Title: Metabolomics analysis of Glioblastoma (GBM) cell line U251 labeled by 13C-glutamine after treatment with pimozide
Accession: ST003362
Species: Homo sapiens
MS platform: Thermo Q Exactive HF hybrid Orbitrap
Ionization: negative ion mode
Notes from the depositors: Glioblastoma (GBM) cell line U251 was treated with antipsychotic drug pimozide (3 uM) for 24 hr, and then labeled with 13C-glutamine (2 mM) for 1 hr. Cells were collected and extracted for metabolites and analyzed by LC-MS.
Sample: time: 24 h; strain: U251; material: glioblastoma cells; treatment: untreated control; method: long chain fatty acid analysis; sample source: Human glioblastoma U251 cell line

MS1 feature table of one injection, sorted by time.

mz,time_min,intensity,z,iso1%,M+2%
664.424,11.58,1.1e5,1,39,-
257.176,11.59,1.0e5,-,-,-
698.368,11.59,8.4e4,1,41,-
688.294,11.59,5.5e4,1,32,-
570.285,11.59,8.9e4,-,-,-
613.363,11.59,7.3e4,-,-,-
684.351,11.59,5.4e4,-,-,-
237.186,11.59,9.0e4,-,-,-
355.286,11.59,5.4e4,-,-,-
383.293,11.60,9.6e4,-,-,-
349.124,11.60,1.1e5,1,34,-
712.424,11.60,7.1e4,1,47,-
585.304,11.61,1.3e5,-,-,-
530.283,11.61,8.4e4,-,-,-
536.299,11.61,5.6e4,-,-,-
665.293,11.62,3.6e5,1,32,-
595.291,11.62,9.9e4,-,-,-
533.290,11.62,9.1e4,1,20,-
505.110,11.62,9.0e4,1,38,-
679.310,11.62,3.7e5,1,35,-
697.231,11.62,2.9e5,1,36,17
504.309,11.62,2.6e5,-,-,-
199.851,11.62,5.5e4,-,-,-
293.212,11.63,7.0e4,-,-,-
188.972,11.63,5.6e4,-,-,-
505.312,11.63,8.1e4,-,-,-
747.295,11.63,5.9e4,-,-,-
263.957,11.64,5.5e4,-,-,-
274.145,11.64,2.1e5,1,18,-
227.144,11.64,1.8e5,1,19,-
680.416,11.64,8.5e4,-,-,-
211.171,11.65,6.2e4,-,-,-
232.975,11.66,8.4e4,-,-,-
662.407,11.66,1.3e5,-,-,-
366.265,11.66,1.2e5,-,-,-
450.299,11.66,3.5e5,1,29,-
311.223,11.66,5.9e4,-,-,-
517.259,11.67,6.5e4,-,-,-
480.273,11.67,6.0e4,-,-,-
664.425,11.67,6.2e4,-,-,-
572.300,11.67,1.8e5,1,31,-
666.400,11.67,1.7e5,1,40,-
546.283,11.67,1.2e5,-,-,-
326.270,11.68,2.0e5,1,24,-
389.266,11.68,1.3e5,1,24,-
583.187,11.68,6.5e4,-,-,-
305.176,11.68,6.2e4,-,-,-
342.265,11.68,5.6e4,-,-,-
569.172,11.68,1.0e5,-,-,-
362.247,11.68,9.8e4,-,-,-
369.277,11.68,7.0e4,-,-,-
606.379,11.69,2.5e5,1,38,-
516.310,11.69,3.6e5,1,31,-
619.337,11.69,6.3e4,-,-,-
491.323,11.69,8.5e4,-,-,-
608.395,11.69,7.4e4,1,33,-
227.130,11.69,6.5e4,-,-,-
542.326,11.69,6.4e4,-,-,-
534.329,11.70,1.1e5,1,25,-
554.324,11.70,9.0e4,1,31,-
609.259,11.70,7.9e4,1,43,-
638.369,11.70,5.8e4,-,-,-
645.306,11.70,2.6e5,1,35,-
527.299,11.70,8.8e4,-,-,-
553.354,11.70,6.0e4,-,-,-
652.384,11.70,1.6e5,-,-,-
313.239,11.71,3.2e5,1,21,-
496.305,11.71,1.8e5,1,29,-
692.418,11.71,8.1e4,-,-,-
688.423,11.71,7.7e4,-,-,-
310.239,11.71,7.2e4,-,-,-
506.288,11.72,1.0e5,-,-,-
653.388,11.72,6.4e4,-,-,-
742.453,11.72,1.1e5,1,43,-
648.389,11.72,8.3e4,1,51,-
728.438,11.72,1.7e5,1,37,-
553.277,11.72,1.3e5,-,-,-
283.228,11.73,1.2e5,1,21,-
708.450,11.73,8.8e4,-,-,-
694.433,11.73,7.0e4,-,-,-
410.237,11.73,1.6e5,1,28,-
227.144,11.74,1.5e5,1,19,-
626.404,11.74,7.6e4,1,37,-
604.363,11.74,9.3e4,1,42,-
297.187,11.74,6.1e4,-,-,-
297.244,11.74,2.4e5,-,-,-
375.164,11.74,9.3e4,-,-,-
618.381,11.75,6.7e4,-,-,-
451.304,11.75,1.5e5,1,27,-
631.410,11.75,9.8e4,1,40,-
298.247,11.75,5.5e4,-,-,-
187.098,11.76,1.0e5,-,-,-
594.340,11.76,9.9e4,1,36,-
267.197,11.76,8.4e4,-,-,-
619.289,11.76,7.9e4,-,-,-
719.020,11.76,5.6e4,-,-,-
689.294,11.76,3.0e5,1,32,-
542.289,11.76,1.5e5,-,-,-
566.290,11.76,1.0e5,-,-,-
722.235,11.76,9.1e4,-,-,-
531.273,11.76,2.3e5,-,-,-
721.232,11.77,2.0e5,-,-,-
339.219,11.77,1.0e5,-,-,-
296.232,11.77,1.0e5,-,-,-
468.148,11.77,8.1e4,-,-,-
403.281,11.77,6.2e4,-,-,-
386.291,11.77,3.5e5,1,26,-
400.307,11.77,2.1e5,-,-,-
608.356,11.77,6.8e4,-,-,-
703.310,11.77,3.5e5,1,34,-
218.960,11.77,1.2e5,-,-,-
220.961,11.77,8.0e4,-,-,-
530.287,11.77,5.4e4,-,-,-
540.366,11.77,2.4e5,1,34,-
532.275,11.77,8.3e4,-,-,-
554.383,11.78,1.6e5,-,-,-
274.145,11.78,1.6e5,1,21,-
771.297,11.78,6.2e4,-,-,-
202.987,11.78,6.5e4,-,-,-
565.371,11.79,7.0e4,-,-,-
533.289,11.79,6.9e4,-,-,-
564.368,11.80,2.0e5,-,-,-
386.140,11.80,1.6e5,1,27,-
385.260,11.80,1.2e5,1,27,-
381.265,11.80,6.9e4,-,-,-
204.944,11.80,6.5e4,-,-,-
550.351,11.80,3.6e5,-,-,-
399.276,11.80,2.1e5,1,23,-
371.245,11.80,8.9e4,1,28,-
492.310,11.81,1.2e5,1,32,-
389.189,11.81,1.4e5,1,28,-
726.438,11.82,2.0e5,1,29,-
313.239,11.82,2.2e5,1,22,-
347.244,11.83,2.2e5,1,21,16
650.408,11.83,1.5e5,1,40,-
485.279,11.83,1.0e5,1,23,23
511.287,11.83,6.1e4,-,-,-
519.026,11.83,5.5e4,-,-,-
293.179,11.83,2.9e5,1,17,-
361.260,11.83,2.4e5,1,21,18
548.295,11.83,6.6e4,-,-,-
510.284,11.84,2.4e5,-,-,-
341.270,11.84,8.9e4,-,-,-
556.327,11.84,1.1e5,-,-,-
562.354,11.84,6.7e4,-,-,-
477.347,11.85,8.6e4,1,26,-
478.295,11.85,1.3e5,-,-,-
321.244,11.85,9.7e4,-,-,-
437.292,11.86,6.0e4,-,-,-
227.202,11.86,9.9e4,-,-,-
557.333,11.86,8.6e4,-,-,-
580.363,11.87,2.5e5,1,33,-
283.228,11.87,9.3e4,-,-,-
577.343,11.87,1.8e5,1,39,-
594.379,11.87,1.5e5,1,37,-
390.265,11.87,9.2e4,-,-,-
559.292,11.88,8.7e4,1,50,-
546.281,11.88,6.4e4,-,-,-
545.274,11.88,1.1e5,-,-,-
363.240,11.89,1.6e5,-,-,-
535.350,11.89,5.5e4,-,-,-
530.326,11.89,6.2e4,-,-,-
508.305,11.90,1.7e5,-,-,-
552.367,11.90,1.2e5,-,-,-
554.290,11.90,1.1e5,1,30,-
538.352,11.90,2.0e5,1,31,-
768.473,11.91,6.7e4,1,52,-
754.455,11.91,1.2e5,1,41,-
311.259,11.91,1.8e5,-,-,-
471.381,11.93,1.2e5,1,31,-
485.396,11.93,8.8e4,-,-,-
732.410,11.94,7.2e4,1,44,-
533.290,11.94,8.9e4,1,29,-
577.361,11.95,7.8e4,-,-,-
391.198,11.95,6.4e4,-,-,-
746.424,11.95,5.8e4,-,-,-
337.144,11.95,1.1e5,-,-,-
563.345,11.95,8.2e4,-,-,-
344.173,11.96,1.4e5,1,22,-
363.186,11.96,1.3e5,-,-,-
242.176,11.96,6.3e4,-,-,-
492.310,11.96,6.7e4,-,-,-
367.247,11.96,5.8e4,-,-,-
337.183,11.97,1.0e5,-,-,-
584.330,11.97,8.1e4,-,-,-
676.423,11.97,2.3e5,1,41,-
554.327,11.97,1.8e5,1,35,-
381.264,11.97,7.9e4,-,-,-
652.383,11.97,1.4e5,-,-,-
583.326,11.98,2.7e5,-,-,-
305.215,11.98,9.5e4,-,-,-
419.055,11.98,8.7e4,-,-,-
353.216,11.98,2.5e5,1,27,-
371.245,11.98,1.9e5,1,24,-
385.260,11.98,1.8e5,1,25,-
622.413,11.98,1.4e5,-,-,-
662.407,11.98,7.9e4,1,40,-
533.165,11.99,9.6e4,-,-,-
636.325,11.99,8.6e4,-,-,-
285.244,11.99,6.9e4,-,-,-
